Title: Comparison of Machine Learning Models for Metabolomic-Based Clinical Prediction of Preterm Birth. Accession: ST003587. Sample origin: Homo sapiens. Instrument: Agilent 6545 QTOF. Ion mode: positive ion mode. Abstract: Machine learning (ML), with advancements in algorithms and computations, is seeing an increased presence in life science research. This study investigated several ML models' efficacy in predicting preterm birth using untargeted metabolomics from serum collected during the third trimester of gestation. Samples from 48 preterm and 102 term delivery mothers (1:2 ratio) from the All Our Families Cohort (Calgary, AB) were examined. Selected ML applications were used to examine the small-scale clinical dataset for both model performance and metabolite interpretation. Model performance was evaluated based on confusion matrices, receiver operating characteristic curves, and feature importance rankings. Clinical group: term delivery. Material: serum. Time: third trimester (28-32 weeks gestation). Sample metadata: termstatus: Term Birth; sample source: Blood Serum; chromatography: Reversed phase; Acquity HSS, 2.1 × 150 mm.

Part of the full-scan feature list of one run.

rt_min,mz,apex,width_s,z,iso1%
3.08,170.117,3.6e3,3,1,12
3.08,171.098,3.5e3,4,-,-
3.08,225.109,8.6e2,7,-,-
3.08,212.092,8.2e2,13,-,-
3.08,257.098,4.6e3,5,-,-
3.08,176.073,4.3e3,5,-,-
3.08,185.078,3.3e3,5,-,-
3.08,130.526,2.0e3,4,-,-
3.08,271.040,1.6e3,3,-,-
3.08,110.012,1.4e3,4,-,-
3.08,247.128,9.2e2,4,-,-
3.09,182.078,3.0e3,9,-,-
3.09,279.130,2.1e3,9,1,16
3.09,293.146,1.8e3,4,-,-
3.09,151.039,1.5e3,4,-,-
3.09,320.164,1.4e3,15,-,-
3.09,348.187,1.2e3,4,-,-
3.09,465.245,9.5e2,5,-,-
3.09,409.242,1.2e3,5,-,-
3.09,239.088,9.9e2,5,-,-
3.09,316.128,7.8e2,18,-,-
3.10,144.101,1.7e3,4,-,-
3.10,156.037,1.1e3,4,-,-
3.10,227.052,8.9e2,5,-,-
3.11,201.109,1.5e3,5,-,-
3.11,235.079,1.4e3,5,-,-
3.11,169.096,1.4e3,4,-,-
3.11,235.104,1.0e3,5,-,-
3.12,163.033,6.9e2,9,-,-
3.12,194.117,7.1e2,16,-,-
3.14,172.133,1.1e3,4,-,-
3.14,251.055,2.6e3,3,-,-
3.14,282.130,9.6e2,5,-,-
3.14,104.008,9.1e2,128,-,-
3.15,124.075,9.0e2,4,-,-
3.16,133.051,1.6e3,5,-,-
3.16,87.028,1.9e3,5,-,-
3.16,224.089,1.8e3,10,-,-
3.16,107.541,1.6e3,5,-,-
3.16,144.080,7.5e2,6,-,-
3.17,183.063,3.1e3,7,-,-
3.17,224.127,1.3e3,4,-,-
3.17,263.135,9.0e2,4,-,-
3.17,225.121,7.6e2,3,-,-
3.18,228.141,8.2e2,4,-,-
3.19,242.100,2.0e3,6,-,-
3.19,149.057,9.3e2,4,-,-
3.19,100.112,1.4e3,4,-,-
3.20,193.084,8.2e2,4,-,-
3.20,155.070,8.2e2,4,-,-
3.20,146.117,2.8e3,4,-,-
3.20,287.109,2.0e3,5,-,-
3.20,108.044,9.6e2,3,-,-
3.21,247.115,1.2e3,6,-,-
3.21,255.133,8.7e2,7,-,-
3.21,231.082,8.5e2,5,-,-
3.22,126.055,1.5e3,4,-,-
3.22,168.100,1.2e3,6,-,-
3.22,348.188,1.1e3,4,-,-
3.22,126.091,9.5e2,5,-,-
3.22,208.094,4.1e3,10,-,-
3.22,211.094,4.0e3,14,-,-
3.22,221.090,1.8e3,6,-,-
3.22,259.079,7.5e2,3,-,-
3.24,334.172,1.5e3,4,-,-
3.24,143.070,2.0e3,4,-,-
3.24,214.143,2.0e3,3,-,-
3.24,141.536,9.9e2,4,-,-
3.24,190.143,9.8e2,4,-,-
3.24,279.100,8.1e2,4,-,-
3.25,165.052,1.0e3,5,-,-
3.25,95.512,2.4e3,4,-,-
3.25,236.022,6.9e2,3,-,-
3.26,110.059,1.4e3,5,-,-
3.26,131.036,8.3e2,3,-,-
3.27,165.112,2.4e3,3,1,15
3.27,175.034,1.5e3,5,-,-
3.27,116.026,1.5e3,4,-,-
3.27,290.146,1.1e3,4,-,-
3.27,249.065,1.0e3,3,-,-
3.27,140.107,9.3e2,4,-,-
3.27,102.033,8.8e2,3,-,-
3.27,237.081,6.9e2,3,-,-
3.27,283.164,3.1e3,10,1,15
3.27,201.073,2.6e3,6,-,-
3.27,276.143,2.4e3,4,1,15
3.28,491.655,2.5e3,3,2,43
3.28,169.017,1.0e3,5,-,-
3.28,302.129,1.8e3,5,-,-
3.28,472.681,1.4e3,3,2,39
3.28,966.338,1.4e3,3,1,33
3.28,944.356,1.2e3,3,1,34
3.28,164.068,1.2e3,6,-,-
3.28,153.052,1.1e3,4,-,-
3.28,548.379,7.5e2,3,-,-
3.29,335.156,2.2e3,5,1,16
3.29,244.128,7.3e2,4,-,-
3.29,189.075,2.2e3,4,-,-
3.30,273.130,9.4e2,8,-,-
3.31,125.986,4.2e3,161,-,-
3.31,258.169,3.5e3,3,1,15
3.31,250.104,2.6e3,4,1,15
3.31,142.976,7.4e2,48,-,-
3.32,209.078,5.3e3,4,1,9
3.32,191.092,2.9e3,3,-,-
3.32,222.111,1.1e3,8,-,-
3.32,269.120,2.0e3,8,1,27
3.33,197.128,1.2e3,4,-,-
3.33,255.083,8.8e2,10,-,-
3.33,199.058,3.3e3,6,-,-
3.33,244.087,1.1e3,5,-,-
3.33,179.085,7.1e2,6,-,-
3.34,582.297,1.1e3,5,1,25
3.34,61.007,1.0e3,30,-,-
3.34,192.098,7.6e2,4,-,-
3.34,225.073,4.1e3,8,-,-
3.34,180.101,1.3e3,5,-,-
3.34,171.062,1.1e3,6,-,-
3.34,136.111,1.0e3,6,-,-
3.35,139.073,1.1e3,3,-,-
3.35,254.099,1.0e3,5,-,-
3.35,388.182,7.7e2,5,-,-
3.35,280.127,7.4e2,4,-,-
3.35,201.043,6.8e2,4,-,-
3.35,245.099,2.9e3,4,1,12
3.35,351.151,2.2e3,6,1,17
3.35,254.138,1.1e3,11,-,-
3.35,378.198,1.0e3,3,-,-
3.35,89.530,9.3e2,3,-,-
3.35,167.996,8.8e2,4,-,-
3.36,207.060,4.4e3,3,1,9
3.36,127.074,3.4e3,4,1,9
3.36,247.048,1.6e3,4,-,-
3.37,145.086,8.6e2,3,-,-
3.37,367.182,3.0e3,4,-,-
3.37,277.116,2.3e3,7,-,-
3.37,191.029,1.0e3,3,-,-
3.37,418.193,1.0e3,5,-,-
3.37,237.073,9.0e2,4,-,-
3.37,387.199,8.3e2,2,-,-
3.37,120.531,7.0e2,4,-,-
3.38,243.182,4.9e3,3,2,36
3.38,367.148,4.1e3,5,1,18
3.38,334.172,3.0e3,3,-,-
3.38,241.068,2.0e3,5,1,25
3.38,289.124,1.4e3,5,-,-
3.38,485.356,1.3e3,3,1,28
3.38,196.094,1.1e3,11,-,-
3.38,396.211,8.9e2,4,-,-
3.38,260.148,8.2e2,5,-,-
3.38,211.143,8.1e2,4,-,-
3.38,184.097,3.3e3,3,-,-
3.38,202.107,1.9e3,3,-,-
3.38,425.188,1.7e3,2,1,20
3.38,395.177,1.7e3,4,1,27
3.38,437.310,1.5e3,3,1,29
3.38,163.034,1.4e3,3,-,-
3.38,180.063,1.1e3,8,-,-
3.38,446.233,9.6e2,3,-,-
3.39,316.162,1.4e3,6,-,-
3.39,170.081,1.3e3,3,-,-
3.39,156.102,7.8e2,16,-,-
3.39,227.089,4.2e3,4,-,-
3.39,178.083,3.0e3,13,-,-
3.40,321.141,4.3e3,3,1,16
3.40,189.122,1.1e3,3,-,-
3.40,299.159,2.1e3,3,1,15
3.40,120.080,1.9e3,4,-,-
3.40,225.120,1.9e3,3,-,-
3.40,358.181,1.0e3,3,-,-
3.41,233.089,1.5e3,3,-,-
3.41,256.175,9.4e2,3,-,-
3.41,202.180,6.8e2,3,-,-
3.41,239.148,3.8e3,3,1,11
3.41,330.144,2.9e3,3,1,18
3.41,139.051,1.8e3,3,-,-
3.41,323.100,8.3e2,3,-,-
3.42,223.143,1.7e3,4,-,-
3.42,154.075,1.7e3,2,-,-
3.42,107.541,1.5e3,3,-,-
3.42,117.091,1.4e3,4,-,-
3.43,219.053,5.2e3,3,1,9
3.43,87.028,2.8e3,3,-,-
3.43,73.064,2.7e3,3,-,-
3.43,133.051,2.4e3,4,-,-
3.43,145.016,1.9e3,3,-,-
3.43,291.177,1.2e3,3,-,-
3.43,166.084,4.7e3,4,1,10
3.43,144.101,2.1e3,3,-,-
3.43,89.059,2.0e3,4,-,-
3.43,569.291,1.4e3,4,1,28
3.43,126.090,9.8e2,3,-,-
3.44,167.002,1.3e3,4,-,-
3.44,172.133,1.2e3,3,-,-
3.44,173.019,1.1e3,4,-,-
3.44,307.161,8.9e2,7,-,-
3.44,265.023,7.1e2,4,-,-
3.44,346.172,1.5e3,6,-,-
3.44,111.043,1.5e3,4,-,-
3.44,130.526,1.1e3,4,-,-
